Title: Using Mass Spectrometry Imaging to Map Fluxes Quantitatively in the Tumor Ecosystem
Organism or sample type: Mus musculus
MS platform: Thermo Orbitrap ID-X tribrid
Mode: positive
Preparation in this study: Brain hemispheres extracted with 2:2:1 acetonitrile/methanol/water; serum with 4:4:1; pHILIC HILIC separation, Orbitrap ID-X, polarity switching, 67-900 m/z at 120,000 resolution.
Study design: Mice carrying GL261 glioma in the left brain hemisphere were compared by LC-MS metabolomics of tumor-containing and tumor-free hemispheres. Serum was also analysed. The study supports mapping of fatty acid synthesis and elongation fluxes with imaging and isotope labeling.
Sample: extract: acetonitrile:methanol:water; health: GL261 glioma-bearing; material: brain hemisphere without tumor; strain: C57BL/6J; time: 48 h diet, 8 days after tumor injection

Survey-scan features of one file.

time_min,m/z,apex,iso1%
1.75,274.274,4.8e3,-
1.79,480.309,5.0e4,28
1.79,502.293,4.0e4,43
1.79,544.340,4.0e4,-
1.79,100.076,3.8e4,-
1.79,146.980,3.0e4,-
1.79,438.298,2.8e4,27
1.79,464.314,2.8e4,21
1.79,398.327,2.4e4,30
1.79,108.081,2.0e4,-
1.79,651.567,1.7e4,44
1.79,227.175,1.6e4,-
1.79,520.340,1.3e4,-
1.79,96.044,1.0e4,-
1.79,124.052,9.5e3,-
1.79,550.387,6.3e3,-
1.79,510.355,5.0e3,-
1.79,424.342,4.5e3,-
1.79,102.091,4.3e3,-
1.79,165.102,4.1e3,-
1.79,109.076,4.0e3,-
1.79,137.096,2.7e3,-
1.82,665.583,4.9e4,45
1.82,280.264,4.5e4,18
1.82,370.295,3.7e4,-
1.82,430.348,2.7e4,-
1.82,494.324,2.5e4,-
1.82,343.295,1.2e4,-
1.82,393.329,1.0e4,-
1.82,171.149,8.8e3,-
1.82,74.096,8.7e3,-
1.82,574.317,8.7e3,-
1.82,107.060,7.8e3,-
1.82,158.154,7.5e3,-
1.82,92.032,7.5e3,-
1.82,421.342,6.9e3,-
1.82,112.075,6.8e3,-
1.82,123.080,6.8e3,-
1.82,681.578,6.6e3,-
1.82,371.327,6.5e3,-
1.82,117.032,5.7e3,-
1.82,306.181,5.1e3,-
1.82,192.138,4.7e3,-
1.82,180.102,3.9e3,-
1.82,178.122,3.2e3,-
1.82,214.099,3.0e3,-
1.85,636.166,4.8e4,-
1.85,206.139,3.9e4,-
1.85,203.139,3.5e4,-
1.85,136.062,3.3e4,-
1.85,93.045,2.8e4,-
1.85,215.139,2.4e4,-
1.85,302.305,2.4e4,-
1.85,120.081,2.2e4,-
1.85,171.112,1.9e4,-
1.85,125.060,1.7e4,-
1.85,152.071,1.7e4,-
1.85,170.117,1.7e4,-
1.85,86.096,1.6e4,-
1.85,104.070,1.5e4,-
1.85,118.086,1.4e4,-
1.85,119.060,1.2e4,-
1.85,118.065,1.2e4,-
1.85,111.055,1.1e4,-
1.85,83.060,9.3e3,-
1.85,110.060,7.6e3,-
1.85,125.107,7.0e3,-
1.85,313.176,6.8e3,-
1.85,110.071,6.6e3,-
1.85,90.021,6.5e3,-
1.85,139.123,6.2e3,-
1.85,147.055,6.2e3,-
1.85,213.095,6.0e3,-
1.85,365.207,5.8e3,-
1.85,75.010,4.8e3,-
1.85,72.081,4.5e3,-
1.88,260.160,3.4e4,-
1.88,153.064,1.8e4,-
1.88,550.629,1.8e4,53
1.88,182.048,1.6e4,-
1.88,116.071,1.4e4,-
1.88,132.056,1.4e4,-
1.88,106.053,1.3e4,-
1.88,201.039,1.1e4,-
1.88,125.071,7.9e3,-
1.88,257.150,7.8e3,-
1.88,126.055,5.3e3,-
1.88,80.037,4.8e3,-
1.88,130.050,4.4e3,-
1.88,77.026,3.4e3,-
1.88,74.060,3.1e3,-
1.91,260.186,5.1e4,-
1.91,202.105,2.2e4,-
1.91,127.073,2.0e4,-
1.91,382.272,1.5e4,-
1.91,408.287,1.0e4,-
1.91,414.333,9.5e3,-
1.91,134.081,7.6e3,-
1.91,80.045,7.1e3,-
1.91,242.284,5.4e3,-
1.91,97.076,5.0e3,-
1.91,522.597,5.0e3,-
1.91,734.542,4.6e3,-
1.94,212.092,5.3e4,-
1.94,91.028,4.5e4,-
1.94,203.111,1.3e4,-
1.97,90.055,3.1e4,-
1.97,221.118,2.9e4,-
1.97,184.095,8.8e3,-
1.97,221.114,7.6e3,-
1.97,112.050,5.5e3,-
1.97,117.032,4.9e3,-
1.97,110.071,4.0e3,-
1.97,293.116,3.1e3,-
1.97,191.091,2.8e3,-
2.00,220.113,5.4e4,13
2.00,242.100,4.5e4,11
2.00,127.073,3.3e4,-
2.00,318.135,1.9e4,-
2.00,132.056,1.4e4,-
2.00,106.053,1.4e4,-
2.00,324.092,1.3e4,-
2.00,86.060,9.5e3,-
2.00,158.154,8.1e3,-
2.00,168.069,7.5e3,-
2.00,91.054,6.0e3,-
2.00,323.095,5.6e3,-
2.00,246.114,5.3e3,-
2.00,317.139,4.9e3,-
2.00,113.071,4.7e3,-
2.00,311.127,4.7e3,-
2.00,194.117,4.3e3,-
2.00,160.097,4.3e3,-
2.00,152.057,4.0e3,-
2.00,402.069,3.7e3,-
2.00,797.589,2.6e3,-
2.00,810.682,2.5e3,-
2.00,119.086,2.3e3,-
2.00,115.075,2.2e3,-
2.03,171.113,4.7e4,-
2.03,114.091,2.4e4,-
2.03,118.086,1.4e4,-
2.03,133.063,1.1e4,-
2.03,128.071,5.6e3,-
2.03,333.334,5.0e3,-
2.03,192.123,4.1e3,-
2.03,754.566,3.7e3,-
2.03,214.253,3.6e3,-
2.03,140.082,3.2e3,-
2.03,84.081,2.6e3,-
2.03,195.138,2.4e3,-
2.03,143.081,2.4e3,-
2.06,104.107,4.5e3,-
2.06,319.284,3.7e3,-
2.06,290.269,3.5e3,-
2.06,258.170,2.9e3,-
2.06,154.086,2.5e3,-
2.06,302.196,2.5e3,-
2.06,117.091,2.4e3,-
2.06,126.091,2.3e3,-
2.09,212.092,4.0e4,-
2.09,138.091,1.8e4,-
2.09,171.074,1.2e4,-
2.09,615.458,7.2e3,-
2.09,251.185,3.9e3,-
2.09,235.913,3.2e3,-
2.09,145.985,2.9e3,-
2.12,252.109,1.2e4,-
2.12,121.086,1.1e4,-
2.12,246.166,1.0e4,-
2.12,95.060,1.0e4,-
2.12,121.966,9.1e3,-
2.12,193.143,8.9e3,-
2.12,162.076,8.2e3,-
2.12,338.342,7.7e3,-
2.12,90.021,7.3e3,-
2.12,88.076,6.6e3,-
2.12,152.070,5.6e3,-
2.12,131.118,5.1e3,-
2.12,400.306,5.0e3,-
2.12,99.055,4.9e3,-
2.12,533.388,4.7e3,-
2.12,80.024,4.5e3,-
2.12,304.212,4.3e3,-
2.12,113.107,4.1e3,-
2.12,113.035,3.8e3,-
2.12,663.454,3.7e3,-
2.12,204.089,3.2e3,-
2.12,94.052,2.9e3,-
2.12,813.548,2.8e3,-
2.12,298.114,2.2e3,-
2.12,731.579,2.1e3,-
2.15,104.071,4.2e4,-
2.15,146.980,2.7e4,-
2.15,283.129,1.0e4,-
2.15,190.107,9.9e3,-
2.15,80.045,8.1e3,-
2.15,444.332,8.1e3,-
2.15,144.066,7.8e3,-
2.15,87.044,6.7e3,-
2.15,371.316,6.3e3,30
2.15,151.096,6.3e3,-
2.15,108.068,5.9e3,-
2.15,107.060,5.8e3,-
2.15,74.096,5.8e3,-
2.15,151.061,5.7e3,-
2.15,116.037,5.3e3,-
2.15,163.075,4.5e3,-
2.15,193.133,4.5e3,-
2.15,93.034,4.5e3,-
2.15,84.044,4.1e3,-
2.15,97.065,3.3e3,-
2.15,363.310,3.0e3,-
2.15,489.361,3.0e3,-
2.15,812.656,2.8e3,-
2.15,103.131,2.8e3,-
2.15,120.065,2.7e3,-
2.15,600.468,2.7e3,-
2.15,259.117,2.4e3,-
2.18,205.118,7.8e3,-
2.18,116.071,7.6e3,-
2.18,112.050,7.3e3,-
2.18,114.055,5.8e3,-
2.18,380.337,5.1e3,-
2.18,188.070,4.4e3,-
2.18,420.332,2.6e3,-
2.18,779.577,2.6e3,-
2.18,168.065,2.1e3,-
2.21,136.060,1.9e4,-
2.21,246.166,1.7e4,-
2.21,620.437,5.2e3,-
2.21,139.050,3.6e3,-
2.21,189.087,3.2e3,-
2.21,228.123,3.0e3,-
2.21,146.027,2.8e3,-
2.21,708.489,2.4e3,-
2.24,149.023,2.9e3,-
2.27,116.143,1.1e4,-
2.27,121.966,8.0e3,-
2.27,99.055,4.5e3,-
2.27,113.107,4.5e3,-
2.27,278.117,3.7e3,-
2.27,244.191,3.6e3,-
2.27,131.048,3.5e3,-
2.27,702.543,3.4e3,-
2.27,152.071,3.0e3,-
2.30,132.056,1.5e4,-
2.30,201.052,7.0e3,-
2.30,98.984,6.5e3,-
2.30,137.065,6.3e3,-
2.30,142.069,5.9e3,-
2.30,118.123,5.8e3,-
2.30,130.086,4.8e3,-
2.30,155.034,4.5e3,-
2.30,117.032,4.3e3,-
2.30,391.961,3.7e3,-
2.30,119.035,3.6e3,-
2.30,423.183,3.5e3,-
2.30,150.091,3.1e3,-
2.30,356.279,2.8e3,-
2.30,152.082,2.8e3,-
2.30,196.133,2.7e3,-
2.30,78.009,2.7e3,-
2.30,445.335,2.5e3,-
2.30,573.911,2.2e3,-
2.30,476.307,2.1e3,-
2.34,469.938,9.3e3,41
2.34,80.045,7.8e3,-
2.34,171.149,4.9e3,-
2.34,245.150,3.6e3,-
2.34,547.915,3.4e3,-
2.34,240.102,3.1e3,-
2.34,115.069,2.9e3,-
2.37,95.059,7.8e3,-
2.37,244.154,4.8e3,-
2.37,326.196,4.1e3,-
2.40,95.060,3.8e4,-
2.40,151.062,1.4e4,-
2.40,218.139,8.9e3,-
2.40,373.950,6.3e3,-
2.40,93.034,5.0e3,-
2.40,166.086,4.4e3,-
2.40,72.081,4.4e3,-
2.40,388.254,4.3e3,-
2.40,279.093,3.2e3,-
2.40,468.941,3.0e3,-
2.40,77.013,2.7e3,-
2.43,137.065,2.3e4,-
2.43,141.064,2.2e4,-
2.43,155.034,1.2e4,-
2.43,312.130,5.3e3,-
2.43,82.048,5.3e3,-
2.43,113.071,3.4e3,-
2.46,80.049,4.5e4,-
2.46,74.096,7.0e3,-
2.46,204.088,3.8e3,-
2.50,232.150,3.1e4,-
2.50,155.034,2.2e4,-
2.50,145.134,1.5e4,-
2.50,88.112,1.4e4,-
2.53,173.476,5.5e4,-
2.53,119.035,4.9e4,-
2.53,194.084,3.5e4,-
2.53,138.091,2.5e4,-
2.53,377.145,1.8e4,-
2.53,190.107,1.2e4,-
2.56,137.059,4.7e4,-
2.56,86.060,1.5e4,-
2.59,130.159,3.1e4,-
2.59,449.058,2.4e4,-
2.59,468.065,1.9e4,-
2.59,106.052,1.8e4,-
2.62,232.151,5.6e4,-
2.62,122.095,3.5e4,-
2.62,116.143,2.2e4,-
2.62,203.085,2.1e4,-
2.62,268.125,2.0e4,-
2.62,102.127,1.8e4,-
2.62,67.276,1.8e4,-
2.62,121.086,1.5e4,-
2.65,360.362,4.9e4,-
2.65,133.063,2.6e4,-
2.65,90.091,1.8e4,-
2.68,272.097,4.9e4,-
2.68,725.138,3.7e4,-
2.68,130.159,3.6e4,-
2.68,461.181,3.4e4,-
2.68,542.190,3.2e4,-
2.68,202.180,2.5e4,-
2.68,472.036,2.4e4,-
2.68,294.100,2.2e4,-
2.68,123.099,1.8e4,-
2.68,724.141,1.7e4,-
2.71,528.032,4.3e4,-
2.71,80.049,4.1e4,-
2.71,138.091,2.5e4,-
2.71,88.112,1.5e4,-
2.71,89.060,1.3e4,-
2.71,158.154,1.2e4,-
2.74,346.081,3.8e4,-
2.74,837.547,1.5e4,-
2.74,109.051,1.3e4,-
2.77,371.081,2.6e4,-
2.77,731.606,1.9e4,-
2.77,112.050,1.7e4,-
2.80,123.055,4.9e4,-
2.80,661.200,3.7e4,-
2.80,127.073,2.5e4,-
2.80,118.086,8.6e3,-
2.83,146.980,2.9e4,-
2.83,290.086,2.2e4,-
2.83,138.091,1.9e4,-
2.83,777.562,1.1e4,-
2.83,121.966,1.1e4,-
2.83,206.154,7.4e3,-
2.83,214.253,5.3e3,-
2.86,769.557,1.6e4,-
2.86,118.123,7.7e3,-
2.86,108.068,7.0e3,-
2.86,136.048,6.9e3,-
2.89,115.063,1.3e4,-
2.89,123.100,1.1e4,-
2.89,199.180,6.5e3,-
2.89,148.097,5.2e3,-
2.89,332.185,5.1e3,-
2.92,212.092,5.5e4,-
2.92,81.044,4.4e4,-
2.92,130.159,2.4e4,-
2.92,214.091,2.1e4,-
2.92,132.056,1.8e4,-
2.92,114.091,1.6e4,-
2.92,732.554,1.5e4,-
2.92,748.528,1.4e4,-
2.92,88.112,1.3e4,-
2.92,368.137,1.2e4,-
2.92,325.154,1.2e4,-
2.92,121.966,1.1e4,-
2.92,787.604,1.0e4,-
2.92,451.927,1.0e4,-
2.92,195.123,7.8e3,-
2.92,126.066,7.1e3,-
2.92,74.096,6.8e3,-
2.92,753.562,6.6e3,-
2.92,202.228,6.1e3,-
2.92,257.149,6.1e3,-
2.92,790.538,6.0e3,-
2.92,228.098,5.6e3,-
2.92,80.024,5.6e3,-
2.92,170.970,5.5e3,-
2.92,194.117,5.4e3,-
2.92,109.076,5.4e3,-
2.92,72.081,5.4e3,-
2.92,763.603,5.3e3,-
2.92,126.091,5.3e3,-
2.92,87.044,5.3e3,-
2.92,423.182,5.3e3,-
2.92,91.054,4.8e3,-
2.92,790.559,4.8e3,-
2.92,188.069,4.7e3,-
2.92,131.048,4.2e3,-
